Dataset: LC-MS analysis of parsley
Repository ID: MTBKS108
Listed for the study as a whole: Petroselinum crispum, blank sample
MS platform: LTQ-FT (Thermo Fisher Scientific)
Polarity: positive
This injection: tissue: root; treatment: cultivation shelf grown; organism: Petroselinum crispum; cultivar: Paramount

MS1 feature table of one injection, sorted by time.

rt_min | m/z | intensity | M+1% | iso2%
97.37 | 531.3847 | 2.6e5 | 37 | 4
98.36 | 489.2290 | 1.8e5 | 31 | 1
98.36 | 520.2717 | 1.3e5 | 30 | 2
99.11 | 836.5608 | 1.5e5 | 44 | -
99.44 | 471.3628 | 2.3e6 | 37 | 5
99.44 | 697.5357 | 1.8e6 | 53 | 13
99.44 | 453.3526 | 8.1e5 | 35 | 3
99.44 | 783.6500 | 6.4e5 | 58 | 11
99.44 | 738.5642 | 5.1e5 | 53 | 8
99.44 | 309.2332 | 3.6e5 | 17 | 1
99.44 | 824.6783 | 1.5e5 | 55 | 10
99.48 | 268.2063 | 1.9e6 | 19 | 1
99.48 | 666.6052 | 8.7e5 | 52 | 5
99.48 | 512.3898 | 7.7e5 | 38 | 4
99.48 | 715.5476 | 6.1e5 | 51 | 8
99.48 | 643.5893 | 4.8e5 | 42 | 2
99.48 | 641.5107 | 4.5e5 | 48 | 5
99.48 | 653.5742 | 3.2e5 | - | -
99.48 | 494.3801 | 1.5e5 | 25 | 4
99.55 | 937.8657 | 5.5e5 | 75 | 24
99.61 | 639.5588 | 1.4e5 | 26 | -
99.61 | 654.5775 | 1.3e5 | - | -
100.08 | 475.3956 | 1.5e5 | 33 | 2
100.36 | 467.2807 | 2.8e5 | 30 | -
100.36 | 950.5842 | 1.5e5 | 53 | 9
100.40 | 836.5610 | 2.6e5 | - | -
100.43 | 619.4502 | 1.8e5 | 34 | 3
100.63 | 449.2703 | 3.5e5 | 29 | 1
100.85 | 484.3072 | 1.1e6 | 30 | 3
100.85 | 498.3236 | 3.6e5 | 32 | 2
100.85 | 393.2439 | 2.9e5 | 24 | 1
100.85 | 505.2373 | 2.6e5 | 25 | 3
100.85 | 950.5855 | 2.2e5 | 55 | 7
100.85 | 537.3353 | 1.9e5 | 28 | 2
100.85 | 512.3395 | 1.8e5 | 25 | 2
100.85 | 551.3511 | 1.3e5 | 27 | 2
101.20 | 538.3917 | 2.1e5 | 35 | 2
101.20 | 503.3545 | 1.2e5 | 27 | 2
101.39 | 643.5912 | 1.6e5 | 36 | 3
101.43 | 666.6073 | 2.5e5 | 45 | -
102.01 | 888.5484 | 3.0e5 | - | -
102.05 | 889.5440 | 2.5e6 | 57 | 17
103.12 | 538.3922 | 1.3e5 | 33 | 2
103.12 | 552.4080 | 1.2e5 | 37 | 2
103.54 | 600.4195 | 2.0e5 | 34 | -
104.05 | 424.3220 | 1.1e6 | 30 | -
104.05 | 375.2689 | 9.0e5 | 27 | 2
104.05 | 410.3064 | 5.2e5 | 28 | 2
104.05 | 438.3380 | 4.2e5 | 30 | 2
104.05 | 431.2362 | 3.0e5 | 26 | 4
104.05 | 807.5383 | 2.2e5 | 51 | 10
104.05 | 415.2623 | 1.8e5 | 27 | 2
104.05 | 823.5129 | 1.2e5 | 41 | 6
104.12 | 505.3333 | 1.9e5 | 30 | 2
104.12 | 536.3759 | 1.8e5 | 32 | 2
104.20 | 423.2907 | 3.7e5 | 29 | -
104.20 | 454.3335 | 1.3e5 | 23 | 1
104.72 | 836.5614 | 2.4e5 | 45 | 6
104.85 | 282.2802 | 1.2e5 | 16 | -
